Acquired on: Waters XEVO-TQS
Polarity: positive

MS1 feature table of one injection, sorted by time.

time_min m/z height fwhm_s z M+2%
0.89 198.686 2.7e6 38 - -
0.89 99.999 2.6e6 17 - -
0.89 182.996 2.2e6 11 - -
0.89 132.341 2.2e6 15 - -
0.89 171.021 2.0e6 7 - -
0.89 162.056 1.7e6 13 - -
0.89 131.188 1.7e6 7 - -
0.90 85.205 3.9e6 11 - -
0.90 121.646 3.7e6 46 - -
0.90 60.548 3.2e6 8 - -
0.90 131.124 2.9e6 26 - -
0.90 131.764 2.6e6 27 - -
0.90 184.917 2.4e6 12 - -
0.90 96.989 2.2e6 8 - -
0.90 116.330 1.8e6 8 - -
0.92 279.434 2.9e6 22 - -
0.92 113.128 2.2e6 17 - -
0.92 218.729 1.8e6 11 - -
0.92 139.321 1.7e6 10 - -
0.94 161.799 2.8e6 10 - -
0.94 156.804 2.8e6 20 - -
0.94 219.241 2.5e6 12 - -
0.94 174.671 2.2e6 11 - -
0.94 129.843 2.2e6 7 - -
0.94 138.681 2.1e6 14 - -
0.94 85.333 2.0e6 5 - -
0.94 134.262 1.7e6 5 - -
0.95 85.269 3.3e6 46 - -
0.97 143.100 3.9e6 39 - -
0.97 166.090 3.1e6 11 - -
0.97 161.863 2.0e6 8 - -
0.97 133.814 1.8e6 6 - -
0.99 73.485 3.4e6 89 - -
0.99 183.316 2.4e6 11 - -
0.99 139.065 2.3e6 12 - -
0.99 133.878 2.2e6 15 - -
0.99 100.064 2.1e6 11 - -
0.99 69.771 1.8e6 10 - -
1.00 143.164 3.8e6 31 - -
1.00 143.420 2.7e6 16 - -
1.00 61.317 2.3e6 17 - -
1.00 171.277 2.2e6 6 - -
1.00 156.100 2.1e6 5 - -
1.00 171.149 2.0e6 16 - -
1.02 113.064 2.6e6 48 - -
1.02 139.001 2.5e6 9 - -
1.02 114.921 2.5e6 6 - -
1.02 143.804 2.5e6 15 - -
1.02 130.804 2.2e6 21 - -
1.02 132.917 2.1e6 20 - -
1.02 166.282 2.0e6 14 - -
1.02 118.956 1.7e6 6 - -
1.04 131.636 3.8e6 9 - -
1.04 157.060 2.8e6 27 - -
1.04 160.519 2.6e6 13 - -
1.04 161.927 2.2e6 8 - -
1.04 70.027 2.2e6 14 - -
1.04 99.935 1.9e6 9 - -
1.04 144.637 1.8e6 5 - -
1.04 183.124 1.8e6 7 - -
1.05 85.205 2.7e6 25 - -
1.05 97.118 2.1e6 12 - -
1.05 116.394 2.1e6 10 - -
1.07 55.937 3.4e6 52 - -
1.07 132.277 2.6e6 13 - -
1.07 142.587 2.4e6 8 - -
1.07 171.213 2.2e6 9 - -
1.09 219.305 3.0e6 15 - -
1.09 105.891 2.1e6 8 - -
1.09 112.744 1.9e6 9 - -
1.10 150.464 3.1e6 26 - -
1.10 99.359 2.7e6 8 - -
1.10 84.629 2.4e6 9 - -
1.10 100.128 2.0e6 21 - -
1.12 127.730 3.3e6 78 - -
1.12 184.405 2.7e6 11 - -
1.12 97.246 2.7e6 8 - -
1.12 131.893 2.7e6 17 - -
1.12 143.676 2.5e6 7 - -
1.12 156.036 2.4e6 6 - -
1.12 133.622 2.3e6 5 - -
1.12 160.134 2.2e6 6 - -
1.12 124.400 1.8e6 7 - -
1.14 131.957 3.8e6 17 - -
1.14 218.857 3.0e6 27 - -
1.14 134.134 2.9e6 17 - -
1.14 174.863 2.6e6 10 - -
1.14 96.861 2.6e6 13 - -
1.14 130.740 2.6e6 14 - -
1.14 74.574 1.9e6 9 - -
1.15 156.868 3.9e6 71 - -
1.15 130.932 3.7e6 43 - -
1.15 140.666 3.4e6 33 - -
1.15 132.149 3.4e6 27 - -
1.15 143.740 3.0e6 19 - -
1.15 144.188 2.7e6 16 - -
1.17 116.202 3.0e6 47 - -
1.17 100.064 2.7e6 10 - -
1.17 165.514 2.4e6 7 - -
1.17 118.444 2.3e6 39 - -
1.19 130.099 4.0e6 23 - -
1.19 60.484 3.1e6 9 - -
1.19 106.084 2.6e6 10 - -
1.20 115.690 4.5e6 27 - -
1.20 144.637 3.1e6 35 - -
1.20 129.587 3.1e6 8 - -
1.20 124.272 2.9e6 18 - -
1.20 129.907 2.9e6 16 - -
1.20 87.831 2.8e6 16 - -
1.20 116.266 2.7e6 15 - -
1.20 199.454 2.7e6 14 - -
1.20 132.085 2.4e6 17 - -
1.20 219.177 2.3e6 23 - -
1.20 157.189 2.3e6 13 - -
1.20 87.575 2.2e6 16 - -
1.22 148.607 4.2e6 56 - -
1.22 144.573 2.7e6 13 - -
1.22 60.548 2.6e6 22 - -
1.22 84.949 2.6e6 10 - -
1.22 161.479 2.6e6 7 - -
1.22 466.016 2.4e6 5 - -
1.22 106.020 2.3e6 5 - -
1.24 429.393 4.9e6 21 - -
1.24 129.843 3.7e6 5 - -
1.24 148.543 3.7e6 23 - -
1.24 129.779 3.5e6 17 - -
1.24 149.312 3.3e6 23 - -
1.24 55.873 3.2e6 43 - -
1.24 88.215 3.0e6 51 - -
1.24 56.129 2.7e6 11 - -
1.24 84.693 2.7e6 40 - -
1.25 429.329 5.8e6 19 - -
1.25 429.457 4.2e6 19 - -
1.25 219.113 2.7e6 7 - -
1.25 157.125 2.6e6 46 - -
1.25 113.192 2.3e6 6 - -
1.25 106.276 1.8e6 12 - -
1.27 199.326 3.6e6 18 - -
1.27 130.035 3.5e6 13 - -
1.27 145.021 3.2e6 10 - -
1.27 219.241 2.8e6 14 - -
1.27 130.868 2.7e6 17 - -
1.27 156.996 2.5e6 6 - -
1.29 143.228 3.1e6 45 - -
1.29 143.740 2.0e6 7 - -
1.30 262.849 4.6e6 6 - -
1.30 142.844 4.5e6 10 - -
1.30 472.099 3.9e6 6 - -
1.30 143.164 3.7e6 12 - -
1.30 56.001 3.2e6 16 - -
1.30 449.433 3.2e6 13 - -
1.32 450.394 5.6e6 10 - -
1.32 471.779 5.0e6 6 - -
1.32 450.586 5.0e6 7 - -
1.32 471.715 4.8e6 12 - -
1.32 471.651 4.7e6 5 - -
1.32 472.035 4.1e6 8 - -
1.32 471.971 3.7e6 10 - -
1.32 142.651 3.2e6 99 - -
1.32 218.985 3.1e6 14 - -
1.32 471.907 3.1e6 13 - -
1.32 144.701 2.8e6 38 - -
1.34 160.519 3.0e6 17 - -
1.34 143.932 2.9e6 45 - -
1.34 139.129 2.5e6 17 - -
1.34 131.829 2.4e6 30 - -
1.34 162.184 2.3e6 8 - -
1.35 429.521 3.6e6 24 - -
1.35 56.065 3.0e6 50 - -
1.35 85.013 2.9e6 45 - -
1.35 112.936 2.5e6 30 - -
1.35 144.188 2.1e6 10 - -
1.37 156.932 3.2e6 5 - -
1.37 183.124 2.8e6 6 - -
1.37 100.128 2.3e6 8 - -
1.39 142.395 3.6e6 59 - -
1.39 142.587 3.0e6 31 - -
1.39 161.479 3.0e6 23 - -
1.39 87.767 3.0e6 7 - -
1.39 156.100 2.7e6 10 - -
1.39 88.279 2.7e6 7 - -
1.39 144.124 2.5e6 23 - -
1.39 74.702 1.9e6 6 - -
1.40 138.681 3.1e6 5 - -
1.40 106.084 2.9e6 7 - -
1.40 105.699 2.7e6 10 - -
1.40 165.450 2.6e6 7 - -
1.40 139.065 2.5e6 11 - -
1.40 156.740 2.5e6 7 - -
1.40 98.334 2.3e6 8 - -
1.40 123.567 2.3e6 12 - -
1.42 199.454 3.2e6 9 - -
1.42 184.725 2.6e6 12 - -
1.42 132.341 2.5e6 8 - -
1.42 157.189 2.4e6 17 - -
1.42 135.863 2.4e6 5 - -
1.44 131.957 4.2e6 10 - -
1.44 143.868 4.2e6 43 - -
1.44 106.020 3.9e6 14 - -
1.44 144.252 3.1e6 6 - -
